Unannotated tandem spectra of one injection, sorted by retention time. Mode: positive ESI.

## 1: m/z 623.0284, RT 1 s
(125.9898 39)
(331.9515 67)
(351.9566 58)
(393.9676 144)
(413.9761 84)
(415.9739 98)
(455.9832 155)
(457.9773 60)
(475.9922 166)
(477.9879 265)
(540.0052 860)
(541.0060 95)
(558.0143 257)
(623.0327 1000)

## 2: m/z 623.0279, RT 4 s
(331.9499 55)
(351.9569 37)
(393.9711 101)
(413.9762 98)
(415.9686 66)
(455.9861 94)
(457.9804 47)
(475.9917 108)
(477.9893 262)
(540.0043 758)
(541.0098 60)
(558.0161 192)
(623.0322 1000)

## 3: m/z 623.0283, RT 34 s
(331.9521 51)
(351.9568 58)
(353.9529 42)
(393.9687 140)
(413.9762 90)
(415.9727 84)
(455.9854 127)
(457.9790 38)
(475.9945 167)
(477.9886 294)
(540.0055 726)
(541.0076 128)
(558.0153 215)
(623.0325 1000)

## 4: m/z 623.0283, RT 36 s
(291.9362 46)
(331.9503 53)
(351.9570 52)
(393.9694 128)
(395.9634 41)
(413.9738 116)
(415.9698 102)
(455.9850 109)
(475.9922 146)
(477.9876 293)
(540.0066 744)
(541.0065 74)
(558.0164 247)
(623.0317 1000)

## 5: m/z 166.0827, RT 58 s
(77.0370 407)
(79.0529 83)
(84.9577 152)
(91.0525 202)
(93.0689 38)
(95.0461 90)
(102.0440 42)
(103.0524 1000)
(104.0544 85)
(105.0429 143)
(118.0621 42)
(120.0792 335)
(121.0799 43)

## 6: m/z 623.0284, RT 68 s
(204.9720 57)
(331.9520 48)
(351.9567 58)
(393.9694 182)
(413.9759 129)
(415.9731 77)
(455.9826 150)
(457.9858 43)
(475.9940 198)
(477.9872 401)
(540.0054 911)
(541.0129 107)
(558.0159 223)
(623.0307 1000)

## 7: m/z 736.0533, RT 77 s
(115.0341 161)
(622.0195 74)
(643.9526 51)
(644.0102 1000)
(645.0136 192)

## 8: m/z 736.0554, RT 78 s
(115.0354 105)
(622.0320 44)
(644.0117 1000)
(645.0158 245)
(646.0201 44)

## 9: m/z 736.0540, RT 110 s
(80.9468 44)
(115.0352 126)
(644.0092 1000)
(645.0137 163)

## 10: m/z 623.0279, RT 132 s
(289.9421 44)
(331.9481 61)
(393.9684 119)
(413.9737 75)
(415.9721 69)
(455.9865 145)
(457.9845 54)
(475.9924 143)
(477.9897 260)
(478.9859 39)
(540.0040 853)
(541.0093 61)
(558.0153 228)
(623.0309 1000)

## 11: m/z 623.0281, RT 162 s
(289.9405 49)
(291.9370 40)
(331.9547 84)
(351.9586 64)
(393.9694 193)
(413.9752 87)
(415.9740 119)
(455.9836 140)
(475.9916 173)
(477.9885 300)
(540.0046 777)
(541.0101 87)
(558.0179 247)
(623.0327 1000)

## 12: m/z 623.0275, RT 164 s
(289.9409 51)
(291.9354 43)
(331.9509 55)
(393.9680 140)
(413.9774 107)
(415.9735 103)
(455.9852 112)
(457.9765 43)
(475.9927 135)
(477.9890 276)
(540.0055 768)
(541.0118 121)
(558.0152 219)
(623.0309 1000)

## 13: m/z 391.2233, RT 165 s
(70.0647 729)
(72.0798 1000)
(84.0790 300)
(86.0947 592)
(129.0999 612)
(130.0840 332)
(141.0995 387)
(147.1100 292)
(157.0951 343)
(185.0878 347)
(185.1618 498)
(216.0959 284)
(226.1186 239)
(284.1198 198)

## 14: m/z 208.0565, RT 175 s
(65.0385 55)
(89.0372 138)
(92.0476 90)
(106.0635 81)
(107.0467 158)
(116.0473 1000)
(117.0495 80)
(134.0578 300)
(135.0591 46)
(144.0425 664)
(145.0422 49)
(148.0356 110)
(162.0521 810)
(163.0558 83)

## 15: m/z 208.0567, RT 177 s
(84.9596 58)
(89.0380 180)
(91.0540 105)
(92.0476 120)
(107.0483 76)
(116.0467 1000)
(117.0521 41)
(134.0575 474)
(144.0421 898)
(145.0449 145)
(148.0354 172)
(162.0514 736)
(163.0561 40)
(176.9767 50)

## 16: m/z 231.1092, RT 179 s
(84.9578 103)
(117.0587 107)
(118.0628 192)
(129.0658 105)
(130.0659 233)
(131.0714 73)
(143.0704 1000)
(144.0771 177)
(154.0623 145)
(156.0777 224)
(157.0846 137)
(158.0933 670)
(167.0712 111)
(168.0766 393)

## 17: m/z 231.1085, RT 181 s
(84.9571 117)
(91.0522 110)
(115.0508 104)
(118.0616 59)
(130.0626 200)
(142.0637 79)
(143.0703 1000)
(144.0768 93)
(154.0612 68)
(156.0767 166)
(157.0847 75)
(158.0943 455)
(159.0981 89)
(168.0780 203)

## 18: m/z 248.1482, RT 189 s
(84.0785 308)
(91.0517 71)
(107.0474 188)
(112.1098 326)
(113.0465 65)
(113.0689 272)
(119.0455 69)
(129.1366 101)
(131.0467 126)
(155.1141 596)
(182.0707 68)
(210.0661 203)
(225.0890 1000)
(226.0903 187)

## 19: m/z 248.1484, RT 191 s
(84.0801 141)
(107.0464 120)
(112.1110 150)
(113.0696 140)
(120.0553 61)
(121.0588 51)
(129.1357 79)
(131.0005 59)
(155.1166 465)
(210.0643 116)
(213.0892 56)
(225.0885 1000)
(226.0901 238)
(239.1053 89)

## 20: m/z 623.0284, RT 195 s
(331.9517 101)
(351.9580 50)
(393.9695 168)
(395.9652 45)
(413.9739 116)
(415.9694 114)
(455.9842 174)
(457.9835 51)
(475.9935 206)
(477.9880 382)
(540.0054 854)
(541.0056 95)
(558.0136 266)
(623.0302 1000)

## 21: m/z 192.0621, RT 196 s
(77.0373 56)
(91.0533 89)
(95.0471 37)
(103.0522 59)
(104.0488 135)
(117.0557 76)
(118.0620 118)
(128.0469 1000)
(129.0437 269)
(132.0419 214)
(133.0411 46)
(135.0447 40)
(146.0572 629)
(147.0609 86)

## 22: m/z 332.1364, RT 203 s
(189.0453 129)
(191.0592 231)
(203.0583 533)
(204.0667 500)
(205.0744 289)
(217.0754 131)
(231.0530 288)
(231.0894 93)
(232.0930 155)
(245.1062 1000)
(246.1089 194)
(288.1492 267)
(314.1286 112)
(332.1361 162)

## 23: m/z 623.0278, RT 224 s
(269.9348 44)
(331.9499 98)
(351.9607 61)
(393.9699 168)
(413.9730 134)
(415.9714 107)
(455.9860 128)
(457.9811 43)
(475.9924 230)
(477.9893 275)
(540.0049 759)
(541.0035 94)
(558.0167 205)
(623.0309 1000)

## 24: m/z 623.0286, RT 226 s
(331.9498 59)
(351.9547 80)
(373.9605 54)
(393.9683 164)
(413.9752 106)
(415.9716 86)
(455.9859 175)
(457.9807 52)
(475.9898 133)
(477.9885 325)
(540.0054 748)
(541.0080 91)
(558.0165 291)
(623.0304 1000)

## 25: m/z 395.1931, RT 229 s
(89.0573 68)
(160.9211 58)
(164.0746 51)
(212.1045 246)
(226.1192 133)
(227.1186 61)
(236.8832 72)
(271.1168 1000)
(272.1243 535)

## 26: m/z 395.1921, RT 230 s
(96.0793 72)
(110.0705 52)
(113.0588 41)
(120.0780 63)
(124.0733 55)
(212.1031 240)
(221.0842 47)
(226.1201 126)
(227.1251 45)
(247.9801 44)
(270.1101 69)
(271.1186 1000)
(272.1247 441)
(273.1200 38)

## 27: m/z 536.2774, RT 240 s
(104.0498 241)
(120.0800 167)
(206.0966 174)
(248.1604 109)
(251.1184 1000)
(252.1238 119)
(253.1132 90)
(279.1145 256)
(280.1173 109)
(330.1848 59)
(392.1968 82)
(429.2503 52)
(446.2570 412)
(447.2650 69)

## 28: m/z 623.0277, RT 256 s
(291.9399 63)
(331.9495 73)
(373.9604 48)
(393.9701 141)
(413.9771 85)
(415.9719 136)
(455.9830 125)
(475.9956 152)
(477.9860 304)
(494.0049 44)
(540.0055 821)
(541.0085 78)
(558.0160 254)
(623.0319 1000)

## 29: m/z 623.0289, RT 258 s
(331.9501 61)
(351.9571 52)
(353.9533 49)
(393.9672 130)
(395.9672 49)
(413.9779 70)
(415.9710 117)
(455.9857 150)
(475.9893 187)
(477.9893 333)
(540.0054 815)
(541.0098 114)
(558.0159 268)
(623.0322 1000)

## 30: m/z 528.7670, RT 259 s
(163.0614 28)
(328.1322 28)
(363.1855 32)
(402.2003 38)
(438.9235 29)
(455.0258 30)
(456.7875 39)
(456.8879 28)
(520.2715 35)
(520.7706 51)
(528.7713 1000)

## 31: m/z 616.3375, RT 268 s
(133.0816 538)
(166.0947 568)
(534.8251 462)
(613.3005 1000)
(614.3033 985)
(616.3449 432)

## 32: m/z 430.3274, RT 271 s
(101.0750 30)
(128.0678 419)
(129.0696 48)
(130.0799 33)
(136.0735 32)
(140.1034 34)
(149.1322 30)
(161.1292 83)
(185.1286 30)
(255.2133 42)
(262.9377 33)
(273.2185 100)
(412.3126 30)
(430.3298 1000)

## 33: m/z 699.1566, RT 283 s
(89.0580 432)
(102.0666 276)
(117.0883 130)
(124.0783 400)
(133.0836 1000)
(144.0735 199)
(146.0902 209)
(166.0858 274)
(168.1031 110)
(177.1090 386)
(188.0999 134)
(199.1229 210)
(221.1354 193)
(644.0157 294)

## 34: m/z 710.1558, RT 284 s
(89.0576 246)
(102.0653 130)
(124.0787 212)
(133.0840 1000)
(144.0748 184)
(146.0917 306)
(155.0971 288)
(166.0879 153)
(168.1044 136)
(177.1076 583)
(199.1274 93)
(221.1366 143)
(235.7935 91)
(265.1575 83)

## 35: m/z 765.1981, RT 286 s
(89.0587 435)
(124.0776 230)
(133.0840 1000)
(144.0741 201)
(146.0909 489)
(166.0880 254)
(177.1093 816)
(188.1003 176)
(210.1124 237)
(221.1124 176)
(221.1360 417)
(232.1274 239)
(243.1467 154)
(265.1622 180)

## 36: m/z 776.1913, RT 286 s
(89.0566 317)
(102.0658 196)
(124.0789 193)
(133.0840 1000)
(146.0900 172)
(155.0983 211)
(157.0813 125)
(168.1059 178)
(177.1093 857)
(188.0998 212)
(199.1211 122)
(221.1356 448)
(243.1470 147)
(276.1526 153)

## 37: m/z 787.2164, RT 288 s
(80.0542 91)
(89.0581 350)
(102.0659 202)
(124.0782 168)
(133.0834 1000)
(146.0905 126)
(155.0969 203)
(166.0878 81)
(175.0893 84)
(177.1113 287)
(199.1235 93)
(210.1135 89)
(221.1349 323)
(265.1682 105)

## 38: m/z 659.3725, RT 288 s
(73.0271 187)
(80.0536 214)
(87.0432 113)
(89.0581 819)
(102.0655 460)
(124.0791 323)
(133.0832 1000)
(144.0739 181)
(146.0922 174)
(166.0876 144)
(177.1093 404)
(188.1000 107)
(210.1129 113)
(221.1354 114)

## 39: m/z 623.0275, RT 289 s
(73.0277 74)
(89.0584 105)
(133.0832 133)
(289.9400 82)
(393.9686 161)
(413.9759 98)
(415.9679 82)
(455.9837 182)
(475.9934 158)
(477.9874 292)
(540.0040 844)
(541.0081 133)
(558.0184 261)
(623.0294 1000)

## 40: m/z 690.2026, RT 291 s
(73.0280 165)
(87.0425 323)
(89.0578 491)
(102.0657 270)
(124.0779 311)
(133.0827 1000)
(146.0910 200)
(155.0941 151)
(166.0871 138)
(168.1031 224)
(177.1088 301)
(188.1020 138)
(210.1106 174)
(254.1414 104)

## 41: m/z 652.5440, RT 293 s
(73.0264 130)
(89.0584 614)
(102.0661 268)
(124.0783 387)
(133.0836 1000)
(144.0742 253)
(146.0907 369)
(155.0957 149)
(166.0876 311)
(168.1041 139)
(177.1090 725)
(188.1014 232)
(210.1126 128)
(221.1353 175)

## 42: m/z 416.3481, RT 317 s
(95.0837 42)
(107.0842 65)
(131.0847 56)
(145.1008 62)
(147.1122 133)
(161.1314 225)
(162.1341 49)
(163.1093 51)
(255.2064 290)
(256.2103 123)
(273.2187 159)
(398.3418 345)
(399.3410 105)
(416.3507 1000)

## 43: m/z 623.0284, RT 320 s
(331.9514 57)
(351.9555 52)
(393.9688 147)
(413.9812 73)
(415.9730 66)
(455.9904 95)
(457.9814 35)
(475.9890 110)
(477.9870 255)
(540.0047 696)
(541.0071 74)
(558.0173 290)
(623.0322 1000)

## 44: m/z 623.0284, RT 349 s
(291.9357 37)
(331.9532 56)
(351.9581 50)
(393.9688 107)
(413.9752 100)
(415.9709 87)
(455.9872 118)
(475.9907 150)
(477.9894 227)
(540.0060 765)
(541.0063 110)
(558.0142 230)
(623.0326 1000)

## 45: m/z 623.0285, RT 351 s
(333.9497 50)
(351.9579 61)
(393.9685 132)
(413.9753 76)
(415.9737 93)
(455.9859 184)
(457.9786 54)
(475.9908 248)
(477.9884 321)
(540.0052 857)
(541.0101 104)
(558.0178 256)
(559.0211 47)
(623.0321 1000)

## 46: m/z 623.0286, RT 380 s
(291.9368 48)
(331.9528 83)
(333.9455 48)
(393.9710 209)
(413.9732 71)
(415.9681 90)
(455.9864 142)
(475.9971 138)
(477.9862 311)
(540.0066 911)
(541.0165 65)
(558.0159 273)
(559.0174 53)
(623.0322 1000)

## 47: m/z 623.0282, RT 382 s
(289.9414 47)
(393.9667 136)
(413.9735 79)
(415.9714 67)
(455.9854 139)
(457.9794 50)
(475.9910 110)
(477.9887 251)
(478.9916 43)
(540.0043 682)
(541.0101 99)
(558.0162 265)
(559.0131 44)
(623.0314 1000)

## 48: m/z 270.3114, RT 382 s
(114.9158 51)
(132.9249 77)
(149.0095 54)
(184.2038 85)
(186.2188 588)
(187.2203 116)
(270.3140 1000)

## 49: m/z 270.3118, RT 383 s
(85.0981 81)
(102.1253 175)
(124.9950 49)
(184.2051 82)
(186.2205 524)
(270.3137 1000)

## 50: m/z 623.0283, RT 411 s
(329.9547 50)
(331.9543 44)
(351.9606 83)
(393.9670 165)
(413.9744 88)
(415.9726 107)
(455.9834 132)
(457.9818 70)
(475.9921 147)
(477.9873 287)
(540.0047 854)
(541.0095 112)
(558.0153 277)
(623.0312 1000)

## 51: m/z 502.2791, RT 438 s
(307.1548 35)
(397.2413 203)
(398.2411 37)
(399.2445 46)
(415.2491 688)
(416.2542 117)
(418.2632 35)
(433.2604 742)
(434.2619 261)
(451.2710 1000)
(452.2746 422)
(453.2722 86)
(455.2671 43)
(469.2891 64)

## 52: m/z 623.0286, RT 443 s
(125.9897 61)
(331.9544 108)
(393.9678 249)
(413.9784 154)
(415.9703 119)
(455.9852 191)
(457.9844 68)
(475.9932 226)
(477.9875 380)
(540.0043 967)
(541.0015 117)
(542.0126 61)
(558.0177 334)
(623.0312 1000)

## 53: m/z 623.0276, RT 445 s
(289.9408 63)
(290.9243 46)
(331.9523 60)
(351.9619 66)
(393.9695 163)
(413.9740 119)
(415.9713 129)
(455.9852 161)
(475.9915 171)
(477.9902 261)
(540.0047 900)
(541.0059 104)
(558.0170 244)
(623.0311 1000)

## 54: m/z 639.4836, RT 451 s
(321.2048 127)
(339.2168 585)
(340.2245 123)
(345.2409 33)
(357.2296 1000)
(358.2398 75)
(375.2387 519)
(376.2418 94)
(639.4834 157)

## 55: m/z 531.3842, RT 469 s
(194.9300 41)
(531.3848 1000)

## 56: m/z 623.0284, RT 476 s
(331.9527 64)
(351.9572 64)
(373.9619 47)
(393.9696 167)
(413.9780 92)
(415.9699 141)
(455.9840 171)
(475.9916 198)
(477.9887 323)
(540.0058 939)
(541.0070 77)
(558.0201 260)
(559.0161 49)
(623.0308 1000)

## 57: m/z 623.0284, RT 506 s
(289.9426 56)
(331.9495 78)
(351.9582 57)
(393.9714 83)
(413.9740 81)
(415.9681 100)
(455.9844 148)
(457.9824 44)
(475.9948 150)
(477.9864 231)
(540.0057 767)
(541.0055 115)
(558.0138 326)
(623.0330 1000)

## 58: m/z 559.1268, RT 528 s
(80.9474 22)
(90.9765 27)
(286.9987 20)
(559.1284 1000)

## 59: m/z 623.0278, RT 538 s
(289.9408 50)
(331.9496 56)
(353.9509 53)
(393.9702 117)
(413.9756 65)
(415.9701 66)
(455.9867 117)
(475.9910 115)
(477.9854 319)
(495.9985 58)
(540.0046 812)
(541.0065 138)
(558.0158 150)
(623.0303 1000)

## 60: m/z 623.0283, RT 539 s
(289.9399 62)
(291.9357 65)
(331.9557 65)
(351.9559 85)
(393.9690 203)
(415.9711 155)
(455.9862 143)
(457.9853 65)
(475.9938 247)
(477.9884 393)
(540.0035 926)
(541.0148 110)
(558.0147 269)
(623.0317 1000)

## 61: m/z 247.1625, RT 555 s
(74.9369 57)
(83.0595 106)
(107.0568 115)
(124.0849 1000)
(125.0915 55)
(148.0837 195)
(165.1188 57)

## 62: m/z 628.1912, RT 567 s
(223.0604 620)
(224.0645 191)
(225.0426 236)
(266.9984 146)
(281.0533 280)
(285.0096 354)
(299.0614 531)
(300.0666 142)
(355.0663 1000)
(356.0766 248)
(357.0677 285)
(371.0981 242)
(373.0941 157)
(429.0811 236)

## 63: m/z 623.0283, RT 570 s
(125.9914 41)
(269.9340 43)
(333.9532 40)
(393.9669 105)
(413.9724 71)
(415.9681 76)
(455.9900 130)
(475.9917 155)
(477.9856 361)
(540.0063 694)
(541.0156 70)
(558.0167 271)
(559.0175 50)
(623.0321 1000)

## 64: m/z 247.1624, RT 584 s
(66.0346 47)
(83.0595 90)
(107.0579 162)
(124.0842 1000)
(125.0885 59)
(148.0847 221)
(165.1118 44)

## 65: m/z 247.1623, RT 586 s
(76.9323 78)
(107.0573 131)
(124.0847 1000)
(125.0872 74)
(148.0845 217)
(230.8875 50)

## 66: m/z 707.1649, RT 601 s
(223.0627 18)
(224.0665 15)
(284.8135 15)
(299.0578 18)
(299.0858 14)
(355.0673 34)
(356.0664 25)
(357.0647 37)
(361.0198 15)
(373.1046 19)
(374.0935 12)
(430.0827 12)
(431.0894 21)
(707.1693 1000)

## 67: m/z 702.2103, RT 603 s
(223.0583 555)
(224.0622 195)
(281.0490 288)
(285.0114 236)
(299.0574 327)
(341.0129 294)
(355.0689 1000)
(356.0715 304)
(357.0688 439)
(359.0257 404)
(361.0318 203)
(371.0970 501)
(429.0864 418)
(430.0908 273)

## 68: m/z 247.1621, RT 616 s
(66.0331 78)
(76.9317 41)
(107.0578 68)
(124.0852 1000)
(125.0867 149)
(136.0853 44)
(148.0839 220)

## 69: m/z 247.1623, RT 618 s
(66.0331 74)
(78.9296 50)
(83.0599 71)
(107.0575 118)
(124.0846 1000)
(145.9637 41)
(148.0840 170)
(165.1108 58)

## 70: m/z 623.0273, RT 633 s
(331.9476 80)
(352.9413 60)
(393.9723 194)
(413.9723 127)
(415.9654 104)
(455.9819 134)
(457.9807 94)
(475.9908 248)
(477.9874 440)
(540.0035 971)
(541.0083 157)
(558.0125 367)
(559.0203 73)
(623.0320 1000)

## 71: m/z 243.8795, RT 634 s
(107.0575 50)
(115.9611 54)
(124.0840 1000)
(133.9729 147)
(143.9664 90)
(148.0842 214)
(165.1102 70)
(180.1731 118)
(189.1063 59)
(192.8710 69)
(202.8672 63)
(212.8783 56)
(228.8911 84)
(230.8721 53)

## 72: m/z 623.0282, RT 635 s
(125.9897 75)
(331.9518 80)
(393.9728 152)
(413.9731 126)
(415.9733 92)
(455.9862 90)
(457.9781 71)
(475.9915 181)
(477.9901 353)
(478.9858 64)
(540.0063 842)
(541.0078 83)
(558.0181 365)
(623.0309 1000)

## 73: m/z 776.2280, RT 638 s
(223.0615 387)
(281.0486 192)
(299.0569 338)
(355.0666 1000)
(356.0674 379)
(357.0641 290)
(359.0259 424)
(360.0255 163)
(371.0979 746)
(372.0962 302)
(373.0942 194)
(429.0894 409)
(430.0805 317)
(445.1169 241)

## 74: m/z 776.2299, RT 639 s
(223.0624 275)
(281.0505 161)
(297.0804 161)
(299.0577 311)
(341.0150 183)
(355.0690 1000)
(356.0732 319)
(357.0701 161)
(359.0260 214)
(371.0973 564)
(372.1038 150)
(373.0981 141)
(429.0874 226)
(445.1183 182)

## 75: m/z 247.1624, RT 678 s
(83.0587 94)
(107.0596 154)
(124.0841 1000)
(125.0857 57)
(148.0836 202)

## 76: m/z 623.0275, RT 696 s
(90.9762 98)
(216.9209 78)
(226.9492 66)
(248.9760 72)
(353.9519 80)
(415.9724 90)
(455.9863 125)
(457.9820 72)
(475.9878 75)
(477.9873 250)
(540.0065 809)
(541.0021 108)
(558.0150 293)
(623.0295 1000)

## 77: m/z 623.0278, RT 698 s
(158.9612 144)
(216.9219 156)
(269.9991 94)
(289.9377 120)
(331.9548 98)
(393.9785 145)
(413.9776 172)
(415.9704 119)
(455.9821 210)
(475.9936 184)
(477.9915 483)
(540.0040 1000)
(558.0159 232)
(623.0262 866)

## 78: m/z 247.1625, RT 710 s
(66.0325 70)
(83.0577 60)
(107.0583 136)
(124.0846 1000)
(125.0873 72)
(148.0842 170)
(149.0856 50)
(165.1086 63)

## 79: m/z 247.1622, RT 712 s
(66.0329 77)
(83.0580 52)
(107.0576 107)
(124.0842 1000)
(125.0866 73)
(148.0836 201)
(165.1104 48)

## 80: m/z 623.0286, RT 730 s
(158.9597 211)
(216.9204 128)
(226.9501 313)
(351.9588 132)
(393.9660 161)
(415.9713 248)
(455.9879 134)
(475.9885 273)
(477.9877 368)
(539.9989 927)
(541.0012 146)
(558.0236 231)
(559.0233 127)
(623.0312 1000)

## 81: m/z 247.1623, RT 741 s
(66.0317 42)
(83.0581 83)
(107.0579 122)
(124.0845 1000)
(125.0863 94)
(148.0840 191)
(149.0865 36)
(165.1089 47)

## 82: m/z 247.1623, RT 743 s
(66.0333 30)
(83.0582 47)
(107.0575 105)
(124.0846 1000)
(125.0864 84)
(148.0848 175)
(165.1109 49)

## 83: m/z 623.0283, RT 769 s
(80.9471 275)
(90.9737 222)
(107.9661 152)
(158.9639 192)
(216.9197 252)
(226.9515 296)
(413.9755 209)
(415.9651 178)
(475.9861 176)
(477.9923 232)
(540.0042 907)
(540.9989 180)
(558.0128 228)
(623.0258 1000)

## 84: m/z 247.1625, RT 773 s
(83.0580 87)
(107.0579 110)
(124.0845 1000)
(125.0869 46)
(148.0850 182)
(165.1123 33)

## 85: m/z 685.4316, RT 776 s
(64.9775 52)
(80.9462 117)
(90.9747 171)
(158.9639 191)
(159.0387 63)
(175.0333 55)
(216.9201 273)
(218.9158 96)
(226.9469 183)
(255.1145 59)
(281.1320 54)
(352.8982 65)
(683.4222 71)
(685.4359 1000)

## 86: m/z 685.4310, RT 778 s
(64.9759 37)
(80.9474 38)
(90.9722 48)
(107.9621 46)
(132.9872 38)
(158.9606 67)
(174.9461 43)
(184.8885 31)
(216.9174 201)
(218.9179 64)
(226.9491 145)
(243.9403 55)
(296.8715 34)
(685.4332 1000)

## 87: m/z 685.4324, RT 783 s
(80.9460 16)
(90.9747 14)
(158.9609 37)
(200.9498 14)
(216.9209 89)
(218.9173 28)
(226.9505 95)
(284.9010 14)
(341.1560 13)
(352.9012 15)
(685.4360 1000)

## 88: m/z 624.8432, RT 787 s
(158.9620 48)
(200.9469 58)
(216.9189 53)
(226.9488 144)
(477.9881 63)
(540.0056 116)
(622.0289 1000)
(623.0287 223)

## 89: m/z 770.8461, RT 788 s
(90.9738 42)
(158.9611 97)
(200.9511 39)
(216.9224 62)
(226.9497 1000)
(242.9187 48)
(294.9393 64)
(362.9248 343)
(363.9224 30)
(394.8795 31)
(430.8340 41)
(430.9091 150)
(498.8987 48)

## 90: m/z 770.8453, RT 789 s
(90.9758 38)
(158.9610 234)
(226.9483 1000)
(227.9543 67)
(294.9382 74)
(362.9235 505)
(363.9272 42)
(378.9048 32)
(430.8363 40)
(430.9119 269)
(432.9165 37)
(498.9005 37)
(566.8796 38)

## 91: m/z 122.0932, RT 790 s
(77.0372 463)
(78.0394 51)
(79.0529 478)
(80.0494 115)
(91.0525 57)
(92.0481 74)
(93.0520 49)
(94.0641 64)
(95.0478 164)
(105.0425 201)
(106.0628 1000)
(107.0699 502)
(120.0788 603)
(122.0933 603)

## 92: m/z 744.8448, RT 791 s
(90.9746 91)
(158.9591 109)
(200.9492 1000)
(201.9544 49)
(226.9484 368)
(336.9248 777)
(337.9297 45)
(362.9235 112)
(404.9171 209)
(406.8391 45)
(430.9033 60)
(472.8962 190)
(582.8584 45)

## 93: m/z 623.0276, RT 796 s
(269.9298 68)
(289.9388 76)
(331.9530 80)
(393.9716 170)
(413.9733 82)
(415.9729 139)
(455.9875 211)
(457.9824 81)
(475.9911 167)
(477.9844 322)
(540.0058 845)
(541.0119 90)
(558.0173 266)
(623.0326 1000)

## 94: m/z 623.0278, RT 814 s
(269.9324 41)
(331.9525 75)
(351.9572 42)
(393.9687 133)
(413.9753 93)
(415.9714 110)
(455.9872 125)
(457.9828 57)
(475.9915 142)
(477.9879 243)
(540.0058 801)
(541.0114 60)
(558.0145 255)
(623.0323 1000)

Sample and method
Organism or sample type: Homo sapiens
Mass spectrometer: maXis
Preparation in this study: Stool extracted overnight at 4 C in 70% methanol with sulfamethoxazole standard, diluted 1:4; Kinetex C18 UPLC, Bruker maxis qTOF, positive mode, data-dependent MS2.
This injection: clinical group: ulcerative colitis; material: feces
Study: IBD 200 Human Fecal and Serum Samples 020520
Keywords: human, fecal, IBD
